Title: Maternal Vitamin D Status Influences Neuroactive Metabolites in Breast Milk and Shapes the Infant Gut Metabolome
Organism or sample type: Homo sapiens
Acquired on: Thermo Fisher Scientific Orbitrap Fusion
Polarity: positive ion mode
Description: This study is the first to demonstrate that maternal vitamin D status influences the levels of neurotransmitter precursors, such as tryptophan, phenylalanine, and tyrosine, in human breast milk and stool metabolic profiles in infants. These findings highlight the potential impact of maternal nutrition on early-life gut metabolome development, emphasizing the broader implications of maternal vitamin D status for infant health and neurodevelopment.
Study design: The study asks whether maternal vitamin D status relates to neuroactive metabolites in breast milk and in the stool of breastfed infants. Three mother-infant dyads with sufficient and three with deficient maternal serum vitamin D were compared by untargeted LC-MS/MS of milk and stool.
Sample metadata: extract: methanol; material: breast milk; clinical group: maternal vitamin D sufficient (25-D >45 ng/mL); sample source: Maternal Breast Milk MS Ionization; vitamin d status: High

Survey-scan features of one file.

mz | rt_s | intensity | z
257.211 | 1379 | 2.1e4 | -
190.001 | 1379 | 2.5e4 | -
351.228 | 1379 | 2.2e4 | 2
207.101 | 1380 | 8.1e4 | 2
374.138 | 1380 | 3.6e4 | 1
208.099 | 1380 | 3.0e4 | -
268.175 | 1380 | 3.1e4 | -
308.215 | 1380 | 1.9e4 | -
183.174 | 1380 | 1.7e4 | -
275.222 | 1381 | 2.1e4 | -
402.270 | 1381 | 1.4e4 | -
300.202 | 1383 | 2.7e4 | -
279.232 | 1383 | 1.9e4 | -
212.184 | 1383 | 2.0e4 | -
369.313 | 1384 | 1.4e4 | -
112.520 | 1385 | 1.4e4 | -
372.301 | 1387 | 3.1e4 | -
204.138 | 1389 | 1.5e4 | -
371.404 | 1389 | 2.0e4 | -
371.270 | 1389 | 1.4e4 | -
434.300 | 1389 | 1.3e4 | -
385.295 | 1390 | 1.3e4 | -
372.332 | 1391 | 2.1e4 | -
209.154 | 1391 | 2.0e4 | -
371.289 | 1391 | 1.8e4 | -
371.279 | 1392 | 1.4e4 | -
298.203 | 1393 | 3.7e4 | -
255.243 | 1393 | 1.5e4 | -
530.323 | 1393 | 1.3e4 | -
480.308 | 1393 | 8.0e4 | 1
427.361 | 1393 | 2.0e4 | -
369.320 | 1393 | 1.8e4 | -
333.204 | 1393 | 1.5e4 | -
311.222 | 1393 | 1.4e4 | -
434.301 | 1394 | 1.4e4 | -
371.365 | 1395 | 2.4e4 | -
254.148 | 1395 | 1.3e4 | -
236.173 | 1396 | 4.5e4 | -
610.363 | 1396 | 2.2e4 | -
293.211 | 1396 | 2.1e4 | -
112.520 | 1396 | 1.5e4 | -
438.297 | 1396 | 4.5e4 | -
344.228 | 1396 | 3.4e4 | -
615.342 | 1396 | 1.7e4 | -
249.185 | 1398 | 5.8e4 | -
306.691 | 1398 | 2.7e4 | -
371.406 | 1398 | 1.3e4 | -
365.136 | 1399 | 1.6e4 | -
371.380 | 1399 | 1.6e4 | -
271.227 | 1401 | 4.8e4 | -
343.154 | 1401 | 1.6e4 | -
371.403 | 1402 | 1.8e4 | -
371.367 | 1403 | 2.6e4 | -
316.284 | 1403 | 1.5e4 | -
257.190 | 1404 | 1.4e4 | -
371.260 | 1405 | 1.7e4 | -
291.253 | 1406 | 2.9e4 | 1
308.279 | 1406 | 2.2e4 | -
371.283 | 1407 | 2.8e4 | 1
294.206 | 1407 | 1.6e4 | -
371.368 | 1408 | 3.5e4 | -
335.279 | 1409 | 1.3e4 | -
313.235 | 1409 | 2.2e4 | -
371.230 | 1409 | 1.8e4 | -
290.215 | 1409 | 1.4e4 | -
247.227 | 1410 | 1.8e4 | -
255.232 | 1410 | 3.7e4 | -
371.363 | 1410 | 2.2e4 | -
203.143 | 1410 | 1.7e4 | -
221.117 | 1411 | 1.9e4 | -
165.983 | 1412 | 2.7e4 | -
371.364 | 1414 | 2.7e4 | -
277.216 | 1417 | 1.1e5 | -
179.143 | 1417 | 1.8e4 | -
620.436 | 1417 | 1.6e4 | -
392.173 | 1418 | 1.5e4 | -
269.211 | 1418 | 1.4e4 | -
317.209 | 1418 | 5.9e4 | 1
371.226 | 1418 | 2.6e4 | -
371.348 | 1419 | 2.0e4 | -
371.264 | 1420 | 2.9e4 | -
278.220 | 1420 | 2.2e4 | -
298.705 | 1420 | 1.5e4 | -
371.400 | 1422 | 2.6e4 | -
372.332 | 1422 | 1.8e4 | -
576.409 | 1424 | 1.8e4 | -
371.304 | 1424 | 9.1e4 | -
371.266 | 1425 | 3.2e4 | -
371.404 | 1425 | 1.8e4 | -
371.273 | 1425 | 1.6e4 | -
111.522 | 1427 | 3.0e4 | -
532.384 | 1428 | 2.0e4 | -
371.293 | 1428 | 3.7e4 | -
343.154 | 1428 | 2.7e4 | -
371.262 | 1428 | 2.6e4 | 1
165.983 | 1428 | 2.6e4 | -
369.312 | 1428 | 1.4e4 | -
207.018 | 1429 | 5.5e4 | -
281.247 | 1430 | 2.7e4 | 1
369.319 | 1430 | 2.3e4 | -
371.227 | 1430 | 2.1e4 | -
434.301 | 1430 | 1.3e4 | -
396.456 | 1430 | 1.4e4 | -
488.358 | 1430 | 1.7e4 | -
365.136 | 1431 | 3.3e4 | -
184.002 | 1431 | 2.2e4 | -
371.365 | 1431 | 2.0e4 | -
371.228 | 1433 | 2.0e4 | -
356.280 | 1433 | 1.7e4 | -
451.317 | 1434 | 1.6e4 | 1
361.235 | 1434 | 1.5e4 | -
183.102 | 1434 | 2.8e4 | -
319.227 | 1434 | 2.0e4 | -
400.350 | 1435 | 1.6e4 | -
317.209 | 1436 | 5.3e4 | 1
278.220 | 1436 | 1.8e4 | -
277.216 | 1438 | 7.7e4 | -
163.075 | 1438 | 4.8e4 | -
464.313 | 1439 | 2.1e4 | 1
253.216 | 1439 | 1.4e4 | -
372.303 | 1440 | 3.2e4 | -
369.319 | 1440 | 1.9e4 | -
371.251 | 1441 | 1.5e4 | -
434.300 | 1442 | 1.6e4 | -
421.232 | 1443 | 3.4e4 | 1
388.254 | 1443 | 2.9e4 | -
615.370 | 1443 | 1.6e4 | -
438.503 | 1443 | 1.4e4 | -
503.359 | 1443 | 1.3e4 | -
379.238 | 1443 | 1.5e4 | -
371.352 | 1443 | 1.4e4 | -
112.520 | 1445 | 1.4e4 | -
329.202 | 1445 | 2.1e4 | -
371.288 | 1446 | 2.4e4 | -
429.396 | 1449 | 1.6e4 | -
277.690 | 1449 | 3.8e4 | -
328.701 | 1450 | 4.7e4 | -
363.220 | 1450 | 2.5e4 | -
371.362 | 1450 | 1.9e4 | -
371.340 | 1450 | 3.1e4 | -
273.185 | 1451 | 2.2e4 | -
371.285 | 1451 | 2.3e4 | -
472.332 | 1451 | 1.7e4 | -
494.373 | 1452 | 1.5e4 | -
434.300 | 1452 | 1.4e4 | -
371.356 | 1452 | 1.4e4 | -
371.289 | 1455 | 2.1e4 | -
371.364 | 1455 | 2.5e4 | -
371.398 | 1455 | 2.0e4 | -
372.303 | 1456 | 2.6e4 | -
371.333 | 1457 | 9.1e4 | 1
335.125 | 1457 | 1.4e4 | -
371.231 | 1459 | 1.9e4 | -
307.691 | 1459 | 9.2e4 | -
372.304 | 1459 | 2.9e4 | -
209.013 | 1460 | 2.4e4 | -
278.192 | 1460 | 1.3e4 | -
427.361 | 1460 | 2.7e4 | -
371.378 | 1461 | 1.7e4 | -
614.446 | 1461 | 1.7e4 | -
371.337 | 1461 | 5.4e4 | -
471.830 | 1461 | 3.1e4 | -
371.227 | 1461 | 2.6e4 | 1
167.986 | 1461 | 1.7e4 | -
371.248 | 1461 | 1.3e4 | -
523.872 | 1462 | 4.6e4 | -
524.871 | 1463 | 2.6e4 | -
369.312 | 1463 | 1.4e4 | -
327.703 | 1463 | 9.3e4 | 2
434.301 | 1464 | 1.7e4 | -
371.344 | 1465 | 2.7e4 | -
570.420 | 1466 | 2.8e4 | 1
269.247 | 1467 | 1.4e4 | -
434.300 | 1468 | 1.6e4 | -
526.394 | 1470 | 2.5e4 | -
353.162 | 1470 | 1.4e4 | -
371.352 | 1470 | 1.4e4 | -
524.373 | 1471 | 3.8e4 | -
309.186 | 1471 | 2.8e4 | 2
165.983 | 1471 | 2.3e4 | -
305.691 | 1472 | 4.1e4 | -
165.991 | 1472 | 3.8e4 | -
371.367 | 1472 | 3.1e4 | -
319.224 | 1472 | 2.7e4 | -
531.350 | 1472 | 1.7e4 | -
329.269 | 1474 | 1.6e4 | -
487.323 | 1474 | 2.5e4 | -
308.193 | 1475 | 1.6e4 | -
371.264 | 1475 | 3.3e4 | -
273.185 | 1476 | 8.8e4 | 1
443.298 | 1476 | 2.6e4 | -
472.828 | 1476 | 1.6e4 | -
377.289 | 1476 | 1.5e4 | -
372.301 | 1477 | 2.3e4 | -
482.368 | 1477 | 2.3e4 | 1
438.342 | 1477 | 2.0e4 | -
371.283 | 1477 | 1.9e4 | -
525.371 | 1477 | 2.4e4 | -
371.228 | 1477 | 2.3e4 | 1
421.316 | 1477 | 1.6e4 | -
399.271 | 1478 | 2.9e4 | -
434.301 | 1479 | 1.5e4 | -
371.362 | 1480 | 2.0e4 | -
394.316 | 1480 | 1.5e4 | -
371.401 | 1480 | 2.0e4 | -
383.204 | 1480 | 1.8e4 | 1
434.300 | 1480 | 1.8e4 | -
372.304 | 1482 | 3.2e4 | -
361.222 | 1482 | 2.3e4 | -
389.111 | 1482 | 1.4e4 | -
355.246 | 1483 | 2.5e4 | -
303.181 | 1483 | 1.6e4 | -
371.260 | 1484 | 1.7e4 | -
227.201 | 1485 | 2.2e4 | -
371.231 | 1485 | 1.9e4 | -
434.300 | 1485 | 1.8e4 | -
205.086 | 1486 | 7.7e4 | -
333.263 | 1486 | 1.4e4 | -
371.363 | 1487 | 2.4e4 | -
111.522 | 1487 | 2.7e4 | -
181.988 | 1487 | 2.4e4 | -
343.357 | 1487 | 1.5e4 | -
371.252 | 1487 | 1.3e4 | -
495.300 | 1488 | 9.6e4 | 1
341.128 | 1488 | 6.0e4 | -
186.981 | 1488 | 5.0e4 | -
182.985 | 1488 | 3.5e4 | -
167.013 | 1488 | 1.4e4 | -
321.167 | 1488 | 1.3e4 | -
389.345 | 1488 | 6.3e4 | 1
327.271 | 1488 | 3.7e4 | -
417.377 | 1488 | 3.5e4 | -
429.368 | 1488 | 2.7e4 | -
301.141 | 1488 | 2.7e4 | -
470.420 | 1488 | 2.2e4 | -
344.152 | 1488 | 2.1e4 | -
337.157 | 1488 | 1.8e4 | -
150.027 | 1488 | 1.8e4 | -
439.353 | 1488 | 1.6e4 | -
141.959 | 1488 | 1.5e4 | -
343.151 | 1488 | 1.4e4 | -
140.962 | 1488 | 1.4e4 | -
639.555 | 1488 | 1.3e4 | -
162.076 | 1489 | 5.5e4 | -
371.230 | 1489 | 1.9e4 | -
140.996 | 1489 | 1.6e4 | -
402.358 | 1489 | 1.6e4 | -
536.326 | 1489 | 1.5e4 | -
183.174 | 1489 | 1.4e4 | -
174.957 | 1489 | 3.1e4 | -
434.301 | 1490 | 1.9e4 | -
371.368 | 1492 | 4.1e4 | -
369.319 | 1493 | 2.8e4 | -
371.289 | 1493 | 2.7e4 | -
371.402 | 1494 | 1.8e4 | -
383.279 | 1494 | 1.4e4 | -
372.333 | 1497 | 2.4e4 | -
371.348 | 1497 | 2.3e4 | -
165.983 | 1498 | 2.1e4 | -
371.263 | 1499 | 2.7e4 | -
228.232 | 1499 | 2.9e4 | -
434.300 | 1500 | 1.7e4 | -
371.288 | 1501 | 2.3e4 | -
372.304 | 1502 | 3.2e4 | -
371.367 | 1502 | 2.8e4 | -
369.312 | 1502 | 1.6e4 | -
349.295 | 1502 | 1.4e4 | -
305.269 | 1502 | 3.1e4 | -
451.317 | 1502 | 1.9e4 | 2
329.202 | 1502 | 1.8e4 | -
261.242 | 1503 | 1.6e4 | -
306.190 | 1503 | 4.6e4 | 2
371.293 | 1503 | 3.0e4 | -
434.301 | 1503 | 1.8e4 | -
112.018 | 1504 | 1.1e5 | -
327.703 | 1504 | 8.8e4 | 2
308.188 | 1504 | 1.1e5 | 2
188.958 | 1504 | 9.6e4 | -
327.251 | 1504 | 2.7e4 | -
471.830 | 1504 | 2.6e4 | 2
322.295 | 1504 | 1.7e4 | -
543.285 | 1504 | 2.0e4 | -
371.341 | 1505 | 3.4e4 | -
265.253 | 1505 | 2.2e4 | -
494.372 | 1505 | 1.4e4 | -
524.871 | 1505 | 2.8e4 | -
305.691 | 1506 | 3.9e4 | -
466.534 | 1506 | 3.0e4 | -
307.691 | 1507 | 1.0e5 | -
523.872 | 1507 | 5.1e4 | -
284.266 | 1507 | 3.1e4 | -
610.363 | 1507 | 1.4e4 | -
483.327 | 1509 | 2.2e4 | 1
371.362 | 1509 | 2.2e4 | -
482.323 | 1510 | 8.6e4 | -
309.186 | 1510 | 2.5e4 | -
372.332 | 1511 | 2.0e4 | -
371.279 | 1511 | 1.4e4 | -
371.400 | 1511 | 1.9e4 | -
371.370 | 1512 | 1.4e4 | -
434.300 | 1512 | 1.7e4 | -
524.371 | 1515 | 1.1e5 | 1
590.425 | 1515 | 1.8e4 | -
379.238 | 1515 | 1.5e4 | -
371.282 | 1517 | 2.1e4 | -
434.301 | 1518 | 1.5e4 | -
551.355 | 1519 | 1.4e4 | -
602.941 | 1519 | 1.3e4 | -
365.746 | 1519 | 1.8e4 | -
371.398 | 1520 | 1.6e4 | -
408.300 | 1520 | 1.6e4 | -
371.264 | 1520 | 2.7e4 | -
416.286 | 1520 | 1.7e4 | -
371.269 | 1521 | 1.9e4 | -
417.286 | 1521 | 5.7e4 | -
415.787 | 1521 | 1.5e4 | -
371.304 | 1522 | 8.2e4 | -
569.908 | 1522 | 3.7e4 | -
546.399 | 1522 | 2.1e4 | -
223.113 | 1522 | 1.7e4 | -
365.245 | 1523 | 3.7e4 | -
417.787 | 1523 | 3.1e4 | -
222.114 | 1523 | 9.6e4 | 2
286.246 | 1523 | 7.1e4 | -
332.211 | 1523 | 6.9e4 | -
190.001 | 1523 | 5.2e4 | -
418.284 | 1523 | 2.7e4 | 1
242.183 | 1523 | 2.5e4 | -
329.714 | 1523 | 2.0e4 | -
371.355 | 1523 | 1.8e4 | -
405.178 | 1523 | 1.7e4 | -
567.409 | 1523 | 1.4e4 | -
516.366 | 1524 | 3.4e4 | 2
191.996 | 1524 | 2.2e4 | -
483.333 | 1524 | 1.7e4 | -
483.834 | 1524 | 1.7e4 | -
219.618 | 1524 | 1.6e4 | -
397.191 | 1524 | 3.1e4 | 1
229.216 | 1524 | 2.3e4 | -
371.285 | 1524 | 1.7e4 | -
200.603 | 1524 | 1.5e4 | -
437.799 | 1525 | 5.7e4 | 2
332.712 | 1525 | 2.8e4 | -
322.226 | 1525 | 2.5e4 | 2
418.785 | 1525 | 2.0e4 | -
597.526 | 1525 | 2.0e4 | 1
507.328 | 1525 | 2.0e4 | -
366.242 | 1525 | 1.9e4 | -
439.298 | 1525 | 1.8e4 | -
633.457 | 1525 | 1.8e4 | 2
502.373 | 1525 | 1.6e4 | -
568.408 | 1525 | 7.9e4 | 2
482.335 | 1525 | 6.9e4 | 2
211.206 | 1525 | 4.0e4 | -
191.617 | 1525 | 2.4e4 | 2
371.348 | 1525 | 2.1e4 | -
330.213 | 1525 | 2.1e4 | -
602.439 | 1525 | 1.3e4 | -
402.169 | 1525 | 1.3e4 | -
570.408 | 1525 | 1.4e4 | 2
371.304 | 1526 | 9.1e4 | 1
241.630 | 1526 | 2.6e4 | -
434.300 | 1526 | 1.4e4 | -
333.209 | 1526 | 1.3e4 | -
220.116 | 1526 | 1.8e4 | -
438.797 | 1527 | 2.2e4 | -
416.286 | 1527 | 1.8e4 | -
463.303 | 1528 | 1.6e4 | -
295.227 | 1529 | 1.9e4 | -
434.301 | 1529 | 2.0e4 | -
372.332 | 1529 | 1.9e4 | -
371.226 | 1530 | 2.6e4 | -
227.128 | 1530 | 2.6e4 | -
370.295 | 1531 | 3.0e4 | -
414.321 | 1531 | 2.2e4 | -
458.347 | 1531 | 1.5e4 | -
183.102 | 1531 | 3.0e4 | -
397.295 | 1531 | 1.6e4 | -
331.224 | 1531 | 1.5e4 | -
375.250 | 1532 | 3.5e4 | -
419.276 | 1532 | 2.0e4 | -
371.402 | 1533 | 2.2e4 | -
371.231 | 1533 | 1.8e4 | -
371.365 | 1533 | 3.5e4 | -
324.147 | 1535 | 3.2e4 | -
326.142 | 1535 | 1.3e4 | -
123.079 | 1536 | 1.4e4 | -
369.312 | 1537 | 1.4e4 | -
371.371 | 1539 | 1.8e4 | -
371.265 | 1541 | 3.1e4 | -
434.301 | 1541 | 2.0e4 | -
329.202 | 1542 | 1.8e4 | -
371.356 | 1543 | 1.4e4 | -
568.408 | 1545 | 3.8e4 | -
434.299 | 1545 | 1.6e4 | -
407.300 | 1545 | 1.4e4 | -
416.286 | 1546 | 1.4e4 | -
439.299 | 1547 | 1.6e4 | -
402.169 | 1548 | 1.7e4 | -
331.213 | 1548 | 7.1e4 | 2
